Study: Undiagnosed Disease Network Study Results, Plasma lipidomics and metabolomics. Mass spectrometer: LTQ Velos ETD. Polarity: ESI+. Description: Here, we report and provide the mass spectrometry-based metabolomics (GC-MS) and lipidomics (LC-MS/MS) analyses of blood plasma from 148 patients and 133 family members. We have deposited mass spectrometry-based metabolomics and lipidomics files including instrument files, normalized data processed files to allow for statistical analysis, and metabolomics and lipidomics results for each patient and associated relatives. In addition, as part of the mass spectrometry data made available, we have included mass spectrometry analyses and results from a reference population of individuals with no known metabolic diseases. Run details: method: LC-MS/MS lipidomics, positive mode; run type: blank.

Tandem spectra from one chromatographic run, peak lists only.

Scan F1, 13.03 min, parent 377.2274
Peak m/z	109.1341	137.0797	156.1217	195.0989	229.0091	289.3503	290.1189	295.1392	303.1981	315.0253	317.1997	319.2963	321.1133	335.1307	347.7383	349.3828	359.2106	360.1444
Abundance	11	14	16	14	9	12	10	18	30	17	20	13	13	20	27	9	100	19

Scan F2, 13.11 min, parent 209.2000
Peak m/z	71.0010	80.9388	94.9832	100.0762	113.0562	123.0352	139.1172	148.9584	150.0623	151.0612	153.1009	164.8850	167.0475	173.1119	177.1207	181.0952	191.1453	192.1853
Abundance	3	4	5	3	9	4	16	60	3	5	4	4	46	13	9	5	100	13

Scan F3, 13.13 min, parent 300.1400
Peak m/z	136.0112	178.0988	179.2263	183.0833	186.0890	187.0299	202.1930	208.1278	223.0941	229.1164	230.1715	240.1515	241.0073	242.1934	254.2283	268.1893	282.1217	283.1041
Abundance	7	12	10	10	7	12	7	16	12	8	9	19	32	9	13	19	69	100

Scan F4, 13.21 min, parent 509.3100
Peak m/z	91.8724	114.0630	122.9686	123.1173	209.2341	299.3503	354.4059	426.9810	490.9464
Abundance	19	16	21	23	17	19	19	21	100

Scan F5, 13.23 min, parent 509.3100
Peak m/z	122.9702	389.3603	424.2630	433.3383	435.1490	448.3523	449.2229	450.1516	451.2708	463.4436	465.1257	467.4004	473.4232	476.7293	477.4029	491.4725	492.3884	500.7001
Abundance	8	8	12	13	8	9	45	13	24	9	8	8	19	8	48	100	81	16

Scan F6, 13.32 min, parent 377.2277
Peak m/z	191.1374	195.1483	204.9816	261.1783	271.2631	285.1649	292.2922	293.3268	313.2820	315.3239	317.0751	318.0730	319.1566	321.2614	341.3189	345.2520	359.1340	360.1743
Abundance	16	9	10	30	8	11	12	10	11	8	22	8	17	9	25	15	100	16

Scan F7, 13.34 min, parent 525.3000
Peak m/z	137.1258	337.1599	431.9208	437.3508	439.7433	449.3109	451.0994	465.2816	466.4431	467.3981	479.4148	482.3777	493.4489	507.3196	508.2021	509.1474	516.3229	517.0002
Abundance	9	9	10	19	10	11	9	29	19	38	15	10	14	100	77	16	14	19

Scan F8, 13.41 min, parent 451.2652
Peak m/z	151.1467	211.0864	223.0813	263.2183	307.0266	321.0736	363.0974	377.3394	391.0532	393.2887	403.0671	405.2829	410.0672	415.3298	419.3534	433.2060	434.3250	442.6732
Abundance	4	5	5	5	5	4	6	5	18	9	5	10	11	19	8	100	13	8

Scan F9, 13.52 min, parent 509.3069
Peak m/z	94.9448	98.0158	109.1009	137.1576	151.1499	169.8976	175.9470	203.1969	242.9326	275.8808	345.0071	386.9929	453.5352	490.9440	491.9448
Abundance	15	14	23	19	16	14	33	19	32	15	29	17	16	100	21

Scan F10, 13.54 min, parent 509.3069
Peak m/z	123.0144	213.0967	365.2170	379.2838	421.1621	422.3247	423.5021	435.2145	449.1810	450.1187	451.2575	473.5216	476.3320	477.3023	490.4691	491.2745	492.3245	500.8533
Abundance	9	8	9	13	9	7	10	9	38	28	10	7	7	40	43	100	59	14

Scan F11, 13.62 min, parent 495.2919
Peak m/z	365.1844	405.2968	407.1532	432.0751	435.1544	436.0329	437.1144	439.1768	440.1940	449.2940	450.9821	459.2334	460.3889	463.1741	476.2884	477.2523	478.3432	486.6685
Abundance	8	8	20	11	40	14	24	78	8	15	7	12	7	18	20	100	23	12

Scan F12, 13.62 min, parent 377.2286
Peak m/z	123.0806	130.0311	177.9935	216.9487	217.0549	235.0644	253.0751	261.0436	278.8559	279.0541	321.0641	357.2973	360.1266
Abundance	7	5	5	8	14	27	9	100	6	54	7	5	5

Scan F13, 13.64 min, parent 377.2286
Peak m/z	137.1218	183.1618	195.1462	197.0370	261.0732	263.1376	277.2447	289.1708	306.2849	316.9107	319.2882	333.0608	335.0289	336.2308	341.1951	359.2968	360.2740	361.2775
Abundance	11	8	24	13	34	8	14	16	8	16	16	11	13	10	16	100	30	8

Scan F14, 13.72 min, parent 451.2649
Peak m/z	122.9867	263.2495	285.2169	293.0862	309.1295	363.2127	366.0816	377.0765	391.1325	393.1948	394.4008	405.1672	410.2052	415.3196	419.2722	433.1958	434.2975	442.8838
Abundance	5	7	5	6	5	11	5	6	28	5	7	8	6	17	22	100	10	10

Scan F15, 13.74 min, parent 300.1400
Peak m/z	152.0159	165.0320	167.9908	200.1903	211.1482	212.1322	227.0593	240.1185	240.9627	253.3138	254.1665	256.1600	258.0991	265.1508	267.2888	268.2503	282.1681	283.1589
Abundance	7	6	13	5	5	11	6	6	15	5	9	6	17	8	5	10	61	100

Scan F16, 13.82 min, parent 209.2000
Peak m/z	100.1183	107.0110	113.0243	121.0814	123.0789	124.8969	133.1298	139.0827	149.0136	153.1122	163.0583	167.0437	173.2035	177.1653	181.0788	182.2343	191.0921	192.0545
Abundance	5	6	5	10	8	5	5	15	75	11	4	33	4	11	6	25	100	8

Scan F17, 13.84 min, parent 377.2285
Peak m/z	123.0961	191.1735	195.1399	251.2364	261.1435	290.1608	293.0747	299.7365	303.2404	307.2488	317.0594	317.9147	319.0960	321.1820	341.2825	345.2475	349.2571	359.3605
Abundance	15	8	11	7	18	18	7	7	13	11	33	7	21	20	11	9	19	100

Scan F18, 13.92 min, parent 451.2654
Peak m/z	122.9739	151.0244	251.1364	263.1254	265.1287	267.2442	293.1595	309.2032	335.3175	351.3076	365.8892	367.0532	377.1413	391.2034	415.2328	419.3705	433.2455	434.3140
Abundance	6	5	6	6	6	5	5	5	5	5	15	6	9	11	17	10	100	10

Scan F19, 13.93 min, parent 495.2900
Peak m/z	91.8646	100.8911	171.1097	187.7999	191.9339	254.1757	266.2661	310.3645	337.9347	338.8441	340.9091	383.1411	439.2030
Abundance	6	5	7	7	6	5	6	7	6	6	7	26	100

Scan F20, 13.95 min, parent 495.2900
Peak m/z	321.2943	349.2374	351.1326	365.1531	411.2263	417.3402	421.2674	435.2501	436.0409	437.2370	439.1175	449.3950	458.9673	460.4227	463.4019	477.1534	478.3108	486.5720
Abundance	7	8	8	8	7	7	8	8	22	23	91	17	11	11	13	100	43	8

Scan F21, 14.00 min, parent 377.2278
Peak m/z	109.1014	121.1022	137.8945	158.9274	217.0535	220.8691	235.0637	261.0434	279.0541
Abundance	4	6	6	5	13	5	24	100	59

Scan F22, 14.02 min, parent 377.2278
Peak m/z	147.1617	151.1469	155.0837	195.1345	223.2369	253.1841	261.0130	271.3130	279.2496	305.1669	317.2757	318.1262	319.1417	320.1308	345.3927	349.3444	359.1477	360.2297
Abundance	8	18	8	22	9	9	23	9	8	8	22	15	11	8	18	15	100	16

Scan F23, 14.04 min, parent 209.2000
Peak m/z	85.1216	100.1370	121.0497	123.0358	134.9466	137.0397	139.0952	148.9681	151.1301	151.9996	163.1221	166.1326	167.0607	177.1401	181.2339	182.1627	191.0389	192.0800
Abundance	4	12	5	8	8	7	16	34	14	2	3	5	35	4	2	21	100	4

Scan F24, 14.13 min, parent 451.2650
Peak m/z	123.1057	283.1355	303.1559	337.2151	339.1530	363.1067	377.1739	386.4706	391.1709	392.1378	393.1381	405.3690	410.0725	415.2150	419.2191	433.2623	434.1880	442.2269
Abundance	6	6	6	6	7	9	13	4	17	6	5	6	6	5	13	100	8	8

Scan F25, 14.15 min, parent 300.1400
Peak m/z	114.0890	127.0577	154.0381	168.1851	170.1218	199.2076	202.2307	209.2039	210.9949	225.2574	240.1867	241.0613	254.2933	258.2431	264.2525	268.2239	282.2260	283.3041
Abundance	14	11	11	23	18	12	11	11	16	11	51	28	14	24	22	44	100	93

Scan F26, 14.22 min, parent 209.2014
Peak m/z	98.9700	109.1060	113.0606	123.0062	135.0872	139.0457	148.9068	149.9819	151.0379	153.1277	167.1667	168.1484	173.0539	177.0329	182.2254	183.0683	191.0933	192.1570
Abundance	3	3	7	3	7	15	40	3	9	4	25	3	4	9	19	2	100	4

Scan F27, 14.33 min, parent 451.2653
Peak m/z	123.1451	137.0466	235.1117	319.2388	354.3301	364.3241	366.1233	377.2152	391.2890	393.4486	405.3254	409.8358	410.8875	415.4801	419.4650	433.2422	434.3054	442.5388
Abundance	5	6	5	4	5	5	6	4	20	8	8	10	4	12	8	100	10	7

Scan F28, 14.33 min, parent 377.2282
Peak m/z	109.1008	116.0060	121.1004	123.0797	151.1515	180.7832	191.1385	217.0534	231.2794	235.0638	261.0436	279.0543	332.1353
Abundance	5	4	4	7	4	5	5	12	4	18	100	44	4

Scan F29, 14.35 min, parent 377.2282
Peak m/z	123.0650	155.8580	251.0883	261.0739	263.2215	271.2545	281.2107	301.7831	303.2485	317.2094	318.0892	333.2946	336.1030	341.2123	342.2180	359.1932	360.2067	368.3546
Abundance	6	6	9	18	9	12	5	6	5	20	5	6	8	5	5	100	18	10

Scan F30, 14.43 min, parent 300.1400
Peak m/z	97.0268	165.1358	168.9991	171.9904	198.7839	200.0252	212.1165	214.9473	239.2346	240.1437	241.0346	250.0490	254.1478	257.9922	265.3087	268.1672	282.1392	283.0815
Abundance	7	11	7	14	7	9	22	11	8	13	23	7	18	20	10	31	59	100

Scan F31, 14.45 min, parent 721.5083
Peak m/z	283.0556	515.2449	575.3769	590.3755	591.3083	615.2120	633.2886	636.9442	645.3966	647.4014	658.0619	661.3394	663.4890	685.5546	689.3448	702.5547	703.5001	704.4923
Abundance	17	18	21	16	24	17	29	23	16	25	21	72	41	23	20	44	100	39

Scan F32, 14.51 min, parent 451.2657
Peak m/z	109.0178	257.2573	321.3127	331.1804	336.1223	351.3229	363.2809	365.8933	377.3394	391.2276	393.1347	409.1481	410.1030	414.7078	415.3146	419.3062	433.1559	434.2130
Abundance	6	6	5	4	4	6	4	9	7	14	13	4	6	5	16	14	100	14

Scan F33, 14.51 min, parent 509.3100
Peak m/z	95.0862	95.9879	210.0062	224.0826	247.0945	281.0363	282.9112	426.9821	490.9466	491.9529
Abundance	25	17	18	19	17	20	18	28	100	31

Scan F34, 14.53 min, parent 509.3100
Peak m/z	235.2606	287.1221	349.1279	380.3617	421.3622	427.1401	433.1707	435.1029	446.0128	449.1586	450.1313	451.3303	473.3385	477.4667	490.5268	491.3585	492.3839	500.7078
Abundance	6	9	6	13	9	6	6	19	11	36	16	18	10	9	31	100	41	8

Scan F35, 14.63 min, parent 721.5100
Peak m/z	239.0925	285.0193	401.1298	459.2932	489.2175	591.2184	627.5811	633.2677	635.8907	636.8025	661.2874	662.4133	663.3181	685.2977	687.5341	689.3581	702.6328	703.5742
Abundance	16	17	17	23	28	19	18	27	35	31	72	33	38	25	18	41	34	100

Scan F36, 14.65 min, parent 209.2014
Peak m/z	100.0593	109.0704	111.0596	121.0638	123.0539	133.0999	135.0777	139.0912	148.9685	152.1986	153.0870	165.0561	167.0199	173.0843	177.1814	180.8615	182.1621	191.1038
Abundance	4	4	4	9	15	18	7	23	47	10	7	7	31	4	7	10	32	100

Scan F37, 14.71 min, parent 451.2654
Peak m/z	123.1203	151.0378	239.2395	251.1176	295.3092	363.2067	366.7184	377.2244	387.3469	391.1209	393.3056	405.3031	407.0570	415.3297	419.3577	433.2232	434.2705	442.7338
Abundance	4	5	4	4	5	5	4	6	6	20	9	5	7	7	14	100	9	4

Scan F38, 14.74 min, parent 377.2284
Peak m/z	95.0850	134.1450	155.0678	177.1770	201.2419	216.9493	217.0546	235.0652	254.7119	259.1614	261.0434	279.0540	336.1977	348.7282	351.2733
Abundance	9	5	7	4	5	9	10	23	5	5	100	53	6	5	5

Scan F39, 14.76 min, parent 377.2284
Peak m/z	97.1275	123.1331	195.1336	211.0689	247.1977	261.0974	285.1208	293.0327	299.3011	303.2469	317.1559	319.2584	321.2012	331.3896	341.2684	359.3205	360.2550	361.1137
Abundance	11	24	16	13	14	35	18	12	12	15	27	26	28	15	21	100	38	12

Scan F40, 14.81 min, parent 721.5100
Peak m/z	295.2134	499.2822	549.4400	575.2606	591.3546	627.5151	633.3549	636.0494	637.1621	647.1731	661.3324	662.9741	675.4816	685.3788	686.6243	702.6450	703.5362	704.4867
Abundance	30	24	27	31	41	25	28	56	45	37	76	62	26	29	26	36	100	46

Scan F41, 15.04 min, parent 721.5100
Peak m/z	393.1802	523.1443	563.5935	589.4175	591.1567	633.3533	635.5379	636.5627	637.2278	645.3707	661.4665	662.4060	663.3062	685.6142	689.8614	702.5347	703.5492	704.4883
Abundance	14	17	27	21	17	32	25	18	23	16	28	16	29	32	26	26	100	40

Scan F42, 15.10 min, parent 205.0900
Peak m/z	102.1403	105.9884	135.1173	149.1327	159.1172	163.1112	205.0862
Abundance	8	8	10	12	14	14	100

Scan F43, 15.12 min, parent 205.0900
Peak m/z	81.0223	104.0537	131.0995	134.0308	135.0195	145.1535	145.8720	149.0095	161.1127	163.0966	164.0810	168.0833	187.2065	197.1893
Abundance	2	5	5	12	11	8	5	100	8	24	13	3	31	6

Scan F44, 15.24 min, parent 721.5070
Peak m/z	311.0335	419.0887	430.4811	573.4109	591.3191	636.9654	647.3481	659.4815	661.4654	662.3189	663.2735	664.3818	677.4852	687.1821	689.4732	702.6102	703.5486	704.5650
Abundance	24	18	14	15	50	17	18	19	26	30	35	22	28	24	25	34	100	25

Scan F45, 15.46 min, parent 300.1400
Peak m/z	109.0063	123.1078	151.8932	171.8031	189.0538	190.0143	210.0908	222.0622	237.1923	240.1658	241.0893	242.1394	242.8799	254.1830	259.0580	268.1271	282.1010	283.1670
Abundance	10	8	9	10	8	8	12	9	7	41	25	16	9	15	9	24	100	94

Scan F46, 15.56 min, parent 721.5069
Peak m/z	239.1964	369.1852	415.1578	533.3328	547.4988	575.2897	591.1582	633.4009	636.2222	661.4091	662.6294	663.4444	675.4758	685.4222	689.3532	702.8803	703.7188	704.7159
Abundance	25	24	23	25	23	32	49	20	29	54	45	69	44	28	18	100	94	67

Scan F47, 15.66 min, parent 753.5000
Peak m/z	184.1113	227.0696	328.1766	443.2847	445.3190	533.2752	607.2639	623.3472	635.4716	665.2894	668.2141	677.4747	693.0063	718.5399	719.3067	721.3842	735.3195	736.4669
Abundance	27	27	27	27	28	25	25	51	32	45	56	35	60	25	29	45	100	83

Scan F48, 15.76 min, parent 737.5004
Peak m/z	227.1465	253.1799	255.2296	445.2895	491.3969	533.2185	547.4623	591.2527	607.3354	649.2930	653.0678	661.4931	677.2656	679.4748	705.3454	709.3660	719.4414	720.5239
Abundance	12	13	23	13	16	13	12	26	38	23	13	11	25	80	16	16	100	58

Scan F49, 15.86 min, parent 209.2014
Peak m/z	99.0045	100.0611	111.1455	122.0138	135.0970	139.1374	149.0223	151.0495	152.1445	153.0649	163.0579	166.8917	168.1923	173.2235	176.9904	182.2039	191.1068	192.0503
Abundance	2	5	2	2	7	14	49	7	4	8	8	34	4	4	4	21	100	4

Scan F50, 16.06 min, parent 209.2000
Peak m/z	100.1353	109.0297	123.0907	125.1068	133.0744	139.0635	149.0050	149.9231	151.0291	151.9175	153.0529	163.0460	167.1054	167.8530	177.0723	181.0843	182.2364	191.0873
Abundance	5	5	11	3	3	12	67	3	16	2	11	13	26	10	13	9	24	100

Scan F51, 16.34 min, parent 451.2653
Peak m/z	123.1483	279.2010	293.3049	321.0504	334.0810	363.2878	375.2133	377.3679	387.6611	391.2840	392.4301	393.3375	406.4091	410.2422	415.3289	419.3011	433.2435	434.1418
Abundance	5	5	7	6	5	9	8	7	6	21	9	13	8	9	20	16	100	13

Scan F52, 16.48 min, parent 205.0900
Peak m/z	113.0863	124.8321	147.0780	149.1324	163.1120	177.0913	177.1259	187.1119	205.0867
Abundance	7	8	8	10	15	11	9	10	100

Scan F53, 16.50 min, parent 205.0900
Peak m/z	104.0381	108.9286	119.1024	121.1020	145.1891	147.0215	149.0036	163.0762	164.0739	177.1233	182.9774	187.0012
Abundance	4	6	3	8	10	2	100	16	15	25	3	25

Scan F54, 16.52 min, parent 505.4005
Peak m/z	137.0335	209.0196	271.0473	283.0761	285.0573	297.2318	357.1776	371.1306	417.2898	431.2651	445.4390	447.3191	463.1182	473.2535	487.2712	488.2318	496.7339	497.3424
Abundance	9	18	10	13	11	11	13	8	17	33	16	11	7	9	100	24	54	28

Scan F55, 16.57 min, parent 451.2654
Peak m/z	123.0892	267.2799	321.3517	349.3196	367.1230	377.3030	381.2667	391.3008	393.2339	405.4039	410.3255	415.3688	416.3083	419.3626	432.4213	433.3720	434.3481	442.5407
Abundance	5	5	5	6	5	6	4	15	9	9	10	15	4	11	14	100	18	5

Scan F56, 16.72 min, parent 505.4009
Peak m/z	136.9780	270.8020	283.1180	285.2380	297.1091	357.1780	417.3220	431.1492	445.0945	447.2397	469.4459	471.2078	473.2151	487.2615	488.3341	496.1903	496.8314	497.4801
Abundance	9	8	21	12	8	16	16	43	20	12	9	9	10	95	33	10	100	11

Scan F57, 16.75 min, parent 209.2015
Peak m/z	100.0794	111.1056	112.9147	121.0353	123.0229	135.0412	138.9355	148.9473	152.1085	153.1491	163.1711	167.0129	168.1711	173.1214	177.1718	182.2164	191.0706	191.9392
Abundance	5	6	8	5	6	4	12	57	3	2	6	23	6	4	6	19	100	3

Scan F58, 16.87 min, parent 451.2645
Peak m/z	279.2970	359.3214	363.3010	365.7981	377.2714	387.1965	391.3240	392.2998	393.2396	405.2161	410.2591	415.3050	419.3195	423.2573	428.0018	432.3037	433.3050	434.3376
Abundance	6	6	11	6	6	6	18	11	12	11	10	8	20	6	6	16	100	23

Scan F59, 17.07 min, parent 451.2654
Peak m/z	123.0322	333.1659	337.2936	351.3574	363.4030	366.1883	377.3736	391.3324	392.4593	393.2359	410.2281	415.3894	419.3823	428.0370	432.8027	433.4316	434.4740	442.9397
Abundance	5	4	5	4	4	4	6	12	7	9	7	8	10	5	18	100	12	4

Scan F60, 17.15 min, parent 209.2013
Peak m/z	100.1342	133.1783	135.1066	137.0784	139.0207	147.0902	148.9461	151.1379	152.1736	153.0658	161.1267	162.9495	167.1822	167.9445	173.1608	177.0916	181.1338	191.0885
Abundance	7	4	8	3	21	2	60	15	7	6	2	19	38	12	3	9	6	100

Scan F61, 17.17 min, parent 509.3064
Peak m/z	295.3152	323.1764	422.3406	424.1453	435.1539	447.2548	449.2054	450.1313	451.3284	466.7023	473.4035	474.3870	476.5263	477.3765	490.4554	491.4033	492.4111	500.1490
Abundance	7	7	10	10	14	9	33	14	21	8	19	9	6	19	34	100	29	18

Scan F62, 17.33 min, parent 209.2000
Peak m/z	85.0793	103.1055	113.0373	121.1105	133.0698	135.0134	139.1524	148.9893	149.9249	151.1376	152.1345	153.1202	163.1273	167.0342	177.0657	180.9368	182.1956	191.1646
Abundance	2	3	4	5	4	5	15	32	2	6	3	8	6	45	13	4	23	100

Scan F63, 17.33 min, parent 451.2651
Peak m/z	96.9273	109.1008	111.0740	134.9391	149.1335	177.7820	211.2460	218.2477	222.8723	252.8886
Abundance	41	100	39	36	38	38	42	37	35	48

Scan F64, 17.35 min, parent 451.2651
Peak m/z	109.1159	123.0725	179.1784	208.8614	293.1296	321.3230	363.3163	377.2798	389.4376	391.2086	393.3494	401.4450	410.1621	415.3339	419.3345	423.4134	433.1829	434.2031
Abundance	5	5	4	4	5	5	10	7	4	22	12	4	4	13	11	6	100	11

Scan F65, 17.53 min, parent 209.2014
Peak m/z	71.0838	109.1124	121.0795	126.1565	133.1245	139.1442	148.9768	150.9887	153.0720	163.1644	165.9911	167.0876	167.9620	177.0667	182.2225	191.1295	192.0641
Abundance	1	5	5	2	5	18	64	16	12	3	1	38	4	6	12	100	6

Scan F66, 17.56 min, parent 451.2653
Peak m/z	97.1006	109.1009	123.1169	125.1317	169.8442	194.8235	216.2530	276.3389	279.0034	279.9636	346.9003	446.9071
Abundance	78	79	100	51	46	47	48	42	42	49	54	45

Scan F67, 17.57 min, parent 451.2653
Peak m/z	136.9931	211.0775	223.1599	251.1373	289.1384	337.2176	365.9750	377.2542	391.3418	393.2309	405.2484	409.6533	410.2654	415.4368	419.3870	432.3401	433.2983	434.3300
Abundance	8	7	7	5	5	7	5	8	17	13	5	9	9	11	9	6	100	16

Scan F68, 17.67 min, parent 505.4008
Peak m/z	136.9224	209.0913	271.0083	283.0522	297.1006	357.1440	413.1436	417.2147	431.0635	445.1270	447.3407	459.2944	469.2873	471.2851	473.0812	487.3076	488.3287	496.9132
Abundance	10	21	9	16	8	22	9	10	30	12	15	8	9	8	12	75	20	100

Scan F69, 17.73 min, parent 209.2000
Peak m/z	100.0929	109.0029	110.9091	123.0664	135.1149	139.1560	148.9506	149.9722	151.0925	163.1546	166.9623	167.9436	177.1725	181.1877	182.1666	190.2003	191.0650	192.1098
Abundance	9	3	3	4	3	20	61	4	7	11	38	4	13	4	30	7	100	9

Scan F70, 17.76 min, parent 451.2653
Peak m/z	100.0299	104.9418	109.1013	130.0865	191.1806	191.2158	295.9277	411.7425	413.7485
Abundance	48	54	100	52	45	50	57	59	52

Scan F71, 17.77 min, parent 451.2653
Peak m/z	123.0047	125.0429	255.3081	283.0462	319.1611	321.2723	363.2599	377.2196	389.2131	391.1798	393.1457	410.2857	415.3044	419.1538	432.4103	433.3027	434.2854	442.7405
Abundance	7	6	5	5	5	5	9	4	5	20	5	11	9	15	9	100	14	6

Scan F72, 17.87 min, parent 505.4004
Peak m/z	197.0072	209.0339	265.1648	269.1827	271.0660	282.9397	297.1838	357.1224	417.2684	419.3512	431.1363	445.1544	447.2018	469.1801	473.2815	487.2821	488.3036	496.8346
Abundance	13	19	10	11	17	12	9	24	18	9	41	18	19	10	12	100	20	93

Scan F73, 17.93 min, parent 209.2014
Peak m/z	107.1436	109.0638	111.0914	112.0982	120.9499	123.0345	135.1065	139.0608	147.1227	148.9662	149.8082	150.9610	153.1028	163.0464	167.1472	167.9693	177.1339	191.1609
Abundance	3	3	4	4	6	3	2	24	2	74	3	12	7	9	21	7	6	100

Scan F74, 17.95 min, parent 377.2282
Peak m/z	93.0405	104.9908	109.1012	123.0799	152.8965	197.1334	217.0527	235.0638	245.2157	251.8954	261.0434	279.0546	291.9064	293.1460	307.9146	316.9975	345.8532	372.8032
Abundance	5	4	6	5	5	5	8	27	4	4	100	53	4	5	5	4	5	5
